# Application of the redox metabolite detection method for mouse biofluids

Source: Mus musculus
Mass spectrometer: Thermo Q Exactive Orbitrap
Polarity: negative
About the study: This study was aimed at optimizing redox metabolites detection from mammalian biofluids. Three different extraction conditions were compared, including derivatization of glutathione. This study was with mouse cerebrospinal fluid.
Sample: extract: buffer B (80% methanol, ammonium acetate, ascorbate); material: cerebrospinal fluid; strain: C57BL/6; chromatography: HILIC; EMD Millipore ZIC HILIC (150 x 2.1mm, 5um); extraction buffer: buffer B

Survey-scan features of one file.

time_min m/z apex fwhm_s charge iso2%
5.28 394.965 2.8e4 6 - -
5.28 167.994 7.2e4 24 - -
5.28 123.020 3.0e4 35 - -
5.28 121.041 2.7e4 12 - -
5.28 156.943 2.5e4 9 - -
5.28 133.066 2.3e4 35 - -
5.28 96.970 2.3e4 6 - -
5.28 213.150 2.0e4 18 - -
5.28 201.973 1.8e4 8 - -
5.28 270.975 1.8e4 8 - -
5.28 257.067 1.7e4 3 - -
5.31 246.062 5.8e4 21 - -
5.31 89.031 3.7e4 14 - -
5.31 115.021 3.3e4 17 - -
5.31 223.134 3.1e4 13 - -
5.31 189.976 3.0e4 23 - -
5.31 180.034 2.7e4 9 - -
5.31 170.082 2.3e4 24 - -
5.31 166.023 2.3e4 18 - -
5.31 192.103 2.2e4 15 - -
5.31 284.002 2.2e4 6 - -
5.31 310.878 2.0e4 6 - -
5.31 274.057 1.9e4 6 - -
5.31 307.938 1.7e4 9 - -
5.33 89.014 6.1e4 8 - -
5.33 89.034 6.0e4 9 - -
5.33 159.103 2.1e4 24 - -
5.33 139.076 2.0e4 12 - -
5.36 269.212 2.4e4 12 - -
5.36 228.015 2.1e4 12 - -
5.36 166.015 1.8e4 11 - -
5.36 563.090 1.7e4 14 - -
5.38 171.078 8.9e4 23 - -
5.38 221.118 2.3e4 8 - -
5.38 140.035 2.2e4 9 - -
5.38 216.051 2.1e4 18 - -
5.38 236.096 2.1e4 8 - -
5.38 400.869 1.6e4 9 - -
5.41 321.211 2.2e4 11 - -
5.41 112.999 1.7e4 24 - -
5.44 109.041 7.2e4 32 - -
5.44 346.042 2.0e4 3 - -
5.46 89.028 1.0e5 11 - -
5.46 163.025 5.4e4 42 - -
5.46 300.036 3.2e4 29 - -
5.46 113.036 2.4e4 14 - -
5.46 159.103 1.9e4 6 - -
5.46 132.929 1.9e4 15 - -
5.46 201.077 1.8e4 8 - -
5.46 166.023 1.6e4 14 - -
5.49 184.968 2.8e4 54 - -
5.49 172.025 2.3e4 35 - -
5.49 148.033 2.1e4 24 - -
5.51 127.051 8.2e4 18 - -
5.51 103.015 5.1e4 21 - -
5.51 298.914 5.0e4 48 - -
5.51 155.002 4.1e4 11 - -
5.51 94.984 2.4e4 12 - -
5.51 360.888 2.4e4 36 - -
5.51 257.925 2.1e4 20 - -
5.51 151.076 2.1e4 17 - -
5.51 222.915 2.0e4 11 - -
5.51 236.174 1.8e4 5 - -
5.54 144.030 2.1e4 12 - -
5.54 130.051 1.8e4 14 - -
5.54 167.038 1.8e4 23 - -
5.56 228.932 1.2e5 56 - -
5.56 146.966 9.6e4 18 - -
5.56 162.960 7.8e4 63 - -
5.56 233.030 6.4e4 23 - -
5.56 320.896 4.3e4 48 - -
5.56 334.896 3.3e4 18 - -
5.56 211.025 3.0e4 23 - -
5.56 93.019 2.5e4 20 - -
5.56 238.128 2.5e4 8 - -
5.56 165.997 2.4e4 41 - -
5.56 215.020 2.4e4 18 - -
5.56 261.025 1.9e4 17 - -
5.59 99.009 8.1e4 6 - -
5.59 220.936 4.3e4 6 - -
5.59 136.101 3.7e4 18 - -
5.59 260.928 2.3e4 7 - -
5.59 149.061 2.3e4 35 - -
5.59 145.087 2.0e4 18 - -
5.59 243.051 2.0e4 5 - -
5.59 166.015 1.7e4 11 - -
5.61 221.182 2.6e4 9 - -
5.61 123.045 2.0e4 20 - -
5.61 97.029 1.9e4 17 - -
5.64 194.940 2.1e4 21 - -
5.64 93.018 2.1e4 8 - -
5.64 270.942 2.1e4 6 - -
5.64 166.957 1.6e4 8 - -
5.66 276.932 3.1e4 44 - -
5.66 173.009 6.5e4 29 - -
5.66 244.906 2.7e4 23 - -
5.66 253.093 2.6e4 10 - -
5.66 211.134 2.4e4 15 - -
5.66 312.914 2.0e4 35 - -
5.66 130.993 1.8e4 17 - -
5.66 313.078 1.7e4 8 - -
5.69 204.971 3.3e4 20 - -
5.69 193.009 2.8e4 15 - -
5.69 347.062 2.5e4 3 - -
5.69 142.015 2.4e4 35 - -
5.69 236.105 2.3e4 5 - -
5.69 125.097 1.8e4 12 - -
5.69 183.139 1.7e4 9 - -
5.71 204.913 4.7e4 92 - -
5.71 182.989 3.6e4 33 - -
5.71 151.076 2.3e4 9 - -
5.71 310.878 2.1e4 14 - -
5.71 130.095 1.8e4 24 - -
5.74 155.002 6.4e4 17 - -
5.74 294.904 3.1e4 30 - -
5.74 280.903 2.8e4 26 - -
5.74 260.929 2.4e4 5 - -
5.74 173.957 2.0e4 21 - -
5.74 287.088 1.9e4 14 - -
5.76 203.020 8.4e4 23 - -
5.76 169.018 5.1e4 21 - -
5.76 217.083 2.1e4 17 - -
5.76 141.056 2.1e4 23 - -
5.76 174.041 1.9e4 14 - -
5.78 283.057 4.1e4 18 - -
5.79 258.921 5.7e4 54 - -
5.79 123.009 2.5e4 35 - -
5.79 217.035 2.3e4 15 - -
5.79 222.915 2.0e4 24 - -
5.79 221.155 2.0e4 21 - -
5.81 243.015 4.3e4 18 - -
5.81 169.087 4.1e4 57 - -
5.81 260.041 4.1e4 14 - -
5.81 242.176 1.8e4 5 - -
5.81 259.057 1.8e4 17 - -
5.84 119.035 9.3e4 12 - -
5.84 156.943 4.1e4 38 - -
5.84 197.155 2.2e4 6 - -
5.84 125.061 2.0e4 17 - -
5.84 153.031 2.0e4 35 - -
5.84 144.975 1.9e4 29 - -
5.84 166.066 1.9e4 20 - -
5.84 163.014 1.8e4 9 - -
5.86 255.981 4.7e4 9 - -
5.86 213.013 3.4e4 15 - -
5.86 155.010 3.2e4 20 - -
5.86 130.015 1.7e4 18 - -
5.89 150.017 1.2e5 14 - -
5.89 267.073 8.8e4 17 - -
5.89 134.049 5.0e4 12 - -
5.89 291.060 2.6e4 14 - -
5.89 147.066 2.5e4 11 - -
5.89 279.060 2.4e4 9 - -
5.91 295.974 1.9e4 12 - -
5.91 190.010 5.7e4 17 - -
5.91 154.998 4.7e4 6 - -
5.91 112.999 2.3e4 26 - -
5.91 275.088 2.2e4 5 - -
5.91 139.015 2.1e4 20 - -
5.91 381.232 1.7e4 3 - -
5.94 185.057 2.8e4 18 - -
5.94 223.076 2.6e4 9 - -
5.94 167.038 2.1e4 20 - -
5.94 293.051 1.8e4 14 - -
5.96 149.995 2.9e4 5 - -
5.96 320.062 2.4e4 14 - -
5.96 145.087 2.3e4 14 - -
5.96 206.047 2.0e4 6 - -
5.96 236.096 1.6e4 6 - -
5.99 229.083 5.7e4 10 - -
5.99 250.057 4.0e4 14 - -
5.99 226.997 3.2e4 3 - -
5.99 302.052 2.8e4 11 - -
5.99 244.985 2.7e4 5 - -
5.99 125.024 2.7e4 72 - -
5.99 191.108 2.6e4 32 - -
5.99 232.046 2.6e4 5 - -
5.99 236.005 2.3e4 11 - -
5.99 128.997 2.3e4 21 - -
5.99 335.062 2.0e4 5 - -
5.99 180.034 1.9e4 29 - -
5.99 148.043 1.9e4 8 - -
5.99 201.077 1.7e4 9 - -
6.01 96.977 1.1e5 20 - -
6.01 220.147 4.0e4 9 - -
6.01 190.036 3.7e4 29 - -
6.01 342.047 2.7e4 14 - -
6.01 127.051 2.4e4 6 - -
6.01 166.023 1.9e4 23 - -
6.01 221.118 1.7e4 15 - -
6.04 134.047 2.7e4 24 - -
6.04 201.113 2.6e4 44 - -
6.04 74.025 2.5e4 26 - -
6.04 125.097 2.0e4 23 - -
6.04 280.207 1.9e4 8 - -
6.04 224.028 1.7e4 6 - -
6.04 295.207 1.6e4 8 - -
6.06 93.019 3.9e4 21 - -
6.06 213.143 2.1e4 17 - -
6.06 142.015 1.9e4 8 - -
6.09 223.024 3.2e4 6 - -
6.09 166.015 2.2e4 9 - -
6.09 163.077 2.0e4 14 - -
6.09 397.227 1.7e4 23 - -
6.11 187.072 1.0e5 18 - -
6.11 288.992 3.1e4 31 - -
6.11 209.969 2.5e4 24 - -
6.11 165.997 1.9e4 21 - -
6.11 77.970 1.9e4 23 - -
6.14 154.058 7.2e4 21 - -
6.14 112.988 4.9e4 35 - -
6.14 134.047 3.7e4 6 - -
6.14 91.040 3.0e4 124 - -
6.14 211.134 2.9e4 11 - -
6.14 276.072 2.8e4 11 - -
6.14 240.099 2.7e4 14 - -
6.14 283.256 2.3e4 10 - -
6.14 151.051 2.1e4 17 - -
6.14 244.985 2.0e4 11 - -
6.14 331.078 2.0e4 9 - -
6.14 128.997 1.9e4 18 - -
6.14 372.066 1.9e4 8 - -
6.14 72.993 1.7e4 11 - -
6.14 102.020 1.7e4 32 - -
6.16 144.030 9.4e4 21 - -
6.16 126.020 7.7e4 23 - -
6.16 262.978 4.4e4 27 - -
6.16 172.025 3.6e4 24 - -
6.16 332.062 2.5e4 5 - -
6.16 105.056 2.3e4 83 - -
6.16 163.025 2.2e4 6 - -
6.16 249.171 2.0e4 21 - -
6.16 413.013 1.9e4 12 - -
6.16 139.077 1.9e4 11 - -
6.16 355.031 1.9e4 9 - -
6.19 203.083 9.8e4 20 - -
6.19 187.014 7.2e4 20 - -
6.19 309.009 4.8e4 20 - -
6.19 93.019 4.8e4 9 - -
6.19 230.952 3.0e4 17 - -
6.19 113.036 2.6e4 15 - -
6.19 186.956 2.5e4 18 - -
6.19 151.076 2.4e4 54 - -
6.19 173.118 2.3e4 18 - -
6.19 212.075 2.2e4 14 - -
6.19 223.077 2.2e4 6 - -
6.19 112.040 2.2e4 15 - -
6.21 157.014 1.2e5 20 - -
6.21 141.019 9.5e4 21 - -
6.21 272.972 7.7e4 14 - -
6.21 98.001 5.8e4 21 - -
6.21 265.002 5.4e4 13 - -
6.21 317.019 5.1e4 18 - -
6.21 144.958 4.3e4 20 - -
6.21 186.966 3.5e4 20 - -
6.21 361.042 3.4e4 27 - -
6.21 131.071 3.1e4 39 - -
6.21 155.005 3.0e4 6 - -
6.21 199.098 2.9e4 71 - -
6.21 221.118 2.3e4 9 - -
6.21 336.009 2.2e4 10 - -
6.21 227.129 2.0e4 18 - -
6.21 88.988 2.0e4 26 - -
6.21 94.984 1.9e4 8 - -
6.21 501.013 1.7e4 9 - -
6.21 350.980 1.7e4 8 - -
6.21 304.067 1.7e4 8 - -
6.21 239.129 1.6e4 6 - -
6.24 419.021 6.3e4 18 - -
6.24 545.019 4.8e4 13 - -
6.24 607.054 4.7e4 14 1 -
6.24 125.991 4.6e4 18 - -
6.24 124.996 3.2e4 5 - -
6.24 190.032 2.7e4 20 - -
6.24 187.093 2.6e4 9 - -
6.24 187.043 2.4e4 11 - -
6.24 265.164 2.0e4 9 - -
6.24 113.097 2.0e4 14 - -
6.24 125.061 1.9e4 14 - -
6.24 136.988 1.9e4 12 - -
6.24 202.036 1.8e4 17 - -
6.24 97.029 1.7e4 20 - -
6.26 482.986 1.7e4 8 - -
6.26 106.981 7.0e4 15 - -
6.26 126.996 4.3e4 20 - -
6.26 250.020 3.7e4 11 - -
6.26 154.992 3.2e4 9 - -
6.26 138.056 3.0e4 11 - -
6.26 168.012 2.0e4 9 - -
6.26 441.003 1.9e4 9 - -
6.26 268.236 1.9e4 5 - -
6.26 333.998 1.9e4 12 - -
6.26 166.051 1.8e4 21 - -
6.29 86.000 1.1e5 26 - -
6.29 146.046 9.3e4 21 - -
6.29 271.007 5.3e4 15 - -
6.29 79.957 2.7e4 17 - -
6.29 128.012 2.6e4 17 - -
6.29 112.999 2.2e4 14 - -
6.29 238.128 2.1e4 5 - -
6.29 149.989 2.1e4 15 - -
6.29 324.953 1.7e4 18 - -
6.31 376.061 5.0e4 16 - -
6.32 180.976 1.3e5 21 - -
6.32 189.040 9.3e4 21 - -
6.32 143.035 9.0e4 24 - -
6.32 146.973 5.4e4 26 - -
6.32 137.941 4.6e4 75 - -
6.32 272.002 4.6e4 24 - -
6.32 169.087 4.6e4 24 - -
6.32 93.019 4.2e4 8 - -
6.32 239.140 4.0e4 12 - -
6.32 377.062 2.3e4 5 - -
6.32 140.035 2.2e4 11 - -
6.32 182.989 2.1e4 17 - -
6.33 252.938 2.4e4 10 - -
6.34 119.035 5.3e4 21 - -
6.34 134.047 3.6e4 20 - -
6.34 178.096 3.6e4 89 - -
6.34 199.134 3.1e4 63 - -
6.34 396.032 1.9e4 18 - -
6.37 253.047 3.0e4 18 - -
6.37 187.061 2.7e4 68 - -
6.37 93.046 2.6e4 12 - -
6.37 250.057 2.0e4 12 - -
6.39 201.088 4.1e4 23 - -
6.39 121.041 2.8e4 104 - -
6.39 167.038 2.8e4 23 - -
6.39 130.095 2.2e4 12 - -
6.39 112.040 2.2e4 6 - -
6.39 163.077 2.2e4 42 - -
6.39 123.045 1.8e4 15 - -
6.39 170.082 1.8e4 11 - -
6.42 96.977 1.2e5 12 - -
6.42 131.035 5.1e4 69 - -
6.42 169.087 4.1e4 8 - -
6.42 239.129 2.2e4 6 - -
6.42 166.044 2.1e4 17 - -
6.42 201.113 2.0e4 23 - -
6.42 321.211 1.8e4 6 - -
6.42 152.044 1.7e4 33 - -
6.44 254.015 1.0e5 27 - -
6.44 207.051 7.5e4 24 - -
6.44 163.025 2.7e4 32 - -
6.44 192.051 2.7e4 15 - -
6.44 223.076 2.5e4 7 - -
6.44 221.118 2.0e4 6 - -
6.44 233.191 1.9e4 5 - -
6.44 207.012 1.8e4 6 - -
6.44 328.925 1.7e4 9 - -
6.44 180.034 1.7e4 9 - -
6.47 77.970 2.3e4 33 - -
6.47 125.024 1.8e4 6 - -
6.49 275.041 2.7e4 23 - -
6.49 153.092 2.6e4 38 - -
6.49 130.051 2.3e4 33 - -
6.49 121.051 2.1e4 17 - -
6.49 490.412 1.7e4 5 - -
6.49 214.036 1.7e4 6 - -
6.52 135.045 5.5e4 287 - -
6.52 169.087 4.8e4 14 - -
6.52 377.037 1.9e4 17 - -
6.52 174.041 1.8e4 21 - -
6.52 125.061 1.7e4 6 - -
6.52 372.067 1.7e4 41 - -
6.54 93.019 3.4e4 14 - -
6.54 134.047 3.2e4 11 - -
6.54 157.051 2.8e4 9 - -
6.54 217.035 2.1e4 23 - -
6.54 145.087 2.0e4 11 - -
6.54 198.041 1.7e4 11 - -
6.54 74.994 1.7e4 6 - -
6.54 165.997 1.7e4 15 - -
6.57 228.999 1.1e5 24 - -
6.57 242.078 7.0e4 18 - -
6.57 259.921 1.7e4 5 - -
6.57 168.030 1.7e4 6 - -
6.57 124.004 1.7e4 8 - -
6.59 159.011 4.7e4 14 - -
6.59 221.182 3.4e4 5 - -
6.59 226.996 2.5e4 20 - -
6.59 94.977 2.3e4 11 - -
6.59 157.062 2.0e4 20 - -
6.59 213.002 2.0e4 18 - -
6.62 222.098 2.6e4 19 - -
6.62 215.067 2.5e4 14 - -
6.64 76.012 4.1e4 18 - -
6.64 161.046 4.0e4 53 - -
6.64 197.958 2.2e4 17 - -
6.64 315.058 1.8e4 3 - -
6.64 287.005 1.7e4 3 - -
6.67 139.051 2.0e4 27 - -
6.67 225.036 1.9e4 12 - -
6.67 138.056 1.8e4 17 - -
6.69 132.030 5.9e4 12 - -
6.69 153.031 4.1e4 24 - -
6.69 244.066 3.4e4 9 - -
6.69 185.043 3.1e4 14 - -
6.69 298.156 2.0e4 8 - -
6.69 249.171 1.8e4 36 - -
